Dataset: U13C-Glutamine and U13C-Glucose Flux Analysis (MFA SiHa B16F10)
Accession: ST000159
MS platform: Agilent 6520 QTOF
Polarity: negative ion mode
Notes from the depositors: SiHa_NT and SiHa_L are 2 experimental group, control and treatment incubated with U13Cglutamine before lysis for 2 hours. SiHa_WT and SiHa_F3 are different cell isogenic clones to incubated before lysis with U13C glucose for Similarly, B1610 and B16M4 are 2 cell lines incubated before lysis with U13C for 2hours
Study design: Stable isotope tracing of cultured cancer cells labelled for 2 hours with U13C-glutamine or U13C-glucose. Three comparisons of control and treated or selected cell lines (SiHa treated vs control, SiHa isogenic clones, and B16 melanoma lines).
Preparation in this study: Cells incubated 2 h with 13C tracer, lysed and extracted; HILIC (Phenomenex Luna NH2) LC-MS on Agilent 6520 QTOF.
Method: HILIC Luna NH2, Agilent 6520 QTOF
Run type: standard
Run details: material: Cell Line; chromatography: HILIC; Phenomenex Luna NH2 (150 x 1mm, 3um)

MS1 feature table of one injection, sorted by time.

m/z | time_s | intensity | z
742.757 | 1496 | 1.2e3 | -
177.040 | 1496 | 9.7e2 | -
192.912 | 1496 | 8.9e2 | -
319.888 | 1497 | 1.4e3 | -
717.758 | 1497 | 8.9e2 | -
438.883 | 1497 | 7.5e2 | -
709.768 | 1497 | 7.5e2 | -
582.813 | 1498 | 8.4e2 | -
177.043 | 1499 | 1.1e3 | -
208.068 | 1499 | 9.2e2 | -
882.746 | 1499 | 8.1e2 | -
941.716 | 1499 | 7.9e2 | -
562.833 | 1500 | 1.1e3 | -
813.748 | 1500 | 7.2e2 | -
297.028 | 1500 | 7.2e2 | -
312.985 | 1501 | 1.4e3 | -
192.069 | 1501 | 9.8e2 | -
157.122 | 1502 | 1.0e3 | -
576.824 | 1502 | 9.6e2 | -
555.817 | 1502 | 7.4e2 | -
313.900 | 1502 | 7.3e2 | -
273.883 | 1503 | 1.4e3 | -
459.830 | 1503 | 1.2e3 | -
432.263 | 1503 | 8.9e2 | -
176.975 | 1503 | 8.1e2 | -
452.819 | 1503 | 7.6e2 | -
804.767 | 1504 | 1.3e3 | -
865.738 | 1504 | 9.7e2 | -
195.030 | 1504 | 9.5e2 | -
733.764 | 1505 | 1.1e3 | -
355.858 | 1505 | 8.1e2 | -
293.043 | 1505 | 7.7e2 | -
416.266 | 1505 | 7.4e2 | -
400.862 | 1506 | 1.6e3 | -
295.889 | 1506 | 1.1e3 | -
285.096 | 1506 | 7.7e2 | -
556.808 | 1506 | 7.4e2 | -
157.127 | 1507 | 8.7e2 | -
741.755 | 1507 | 7.2e2 | -
314.886 | 1508 | 1.3e3 | -
286.912 | 1508 | 1.2e3 | -
521.848 | 1508 | 1.2e3 | -
208.068 | 1509 | 1.4e3 | -
381.906 | 1509 | 1.2e3 | -
350.909 | 1509 | 1.1e3 | -
417.869 | 1509 | 1.0e3 | -
508.810 | 1509 | 9.1e2 | -
193.054 | 1509 | 8.1e2 | -
428.839 | 1510 | 1.1e3 | -
690.765 | 1510 | 9.4e2 | -
233.044 | 1511 | 1.4e3 | -
708.776 | 1511 | 1.3e3 | -
317.893 | 1511 | 1.3e3 | -
1041.033 | 1511 | 8.3e2 | -
152.930 | 1511 | 7.9e2 | -
561.811 | 1512 | 1.4e3 | -
330.996 | 1512 | 1.0e3 | -
444.956 | 1512 | 1.0e3 | -
576.817 | 1512 | 7.4e2 | -
215.915 | 1512 | 7.3e2 | -
334.144 | 1512 | 7.2e2 | -
417.876 | 1513 | 9.6e2 | -
312.988 | 1515 | 1.2e3 | -
555.812 | 1515 | 8.4e2 | -
319.887 | 1516 | 1.2e3 | -
736.769 | 1516 | 1.0e3 | -
177.039 | 1516 | 1.0e3 | -
208.071 | 1517 | 1.1e3 | -
285.101 | 1517 | 9.0e2 | -
314.876 | 1518 | 1.2e3 | -
320.886 | 1518 | 1.1e3 | -
735.769 | 1519 | 1.4e3 | -
254.955 | 1519 | 1.2e3 | -
210.920 | 1519 | 1.0e3 | -
374.852 | 1520 | 9.7e2 | -
285.048 | 1521 | 1.7e3 | -
177.038 | 1521 | 1.1e3 | -
208.934 | 1521 | 1.1e3 | -
698.749 | 1521 | 1.1e3 | -
880.028 | 1521 | 8.4e2 | -
157.123 | 1522 | 1.2e3 | -
193.056 | 1522 | 1.1e3 | -
379.909 | 1523 | 1.6e3 | -
150.936 | 1523 | 1.3e3 | -
176.975 | 1523 | 9.6e2 | -
674.788 | 1524 | 1.2e3 | 1
418.865 | 1524 | 7.8e2 | -
141.015 | 1524 | 7.2e2 | -
432.833 | 1525 | 1.6e3 | 1
561.810 | 1525 | 1.1e3 | -
416.271 | 1525 | 8.7e2 | -
134.972 | 1527 | 1.1e3 | -
196.995 | 1527 | 8.9e2 | -
717.766 | 1527 | 7.3e2 | -
516.800 | 1528 | 1.6e3 | -
494.940 | 1528 | 7.9e2 | -
673.785 | 1528 | 7.7e2 | -
576.822 | 1529 | 1.2e3 | -
623.827 | 1529 | 1.0e3 | -
318.148 | 1529 | 9.5e2 | -
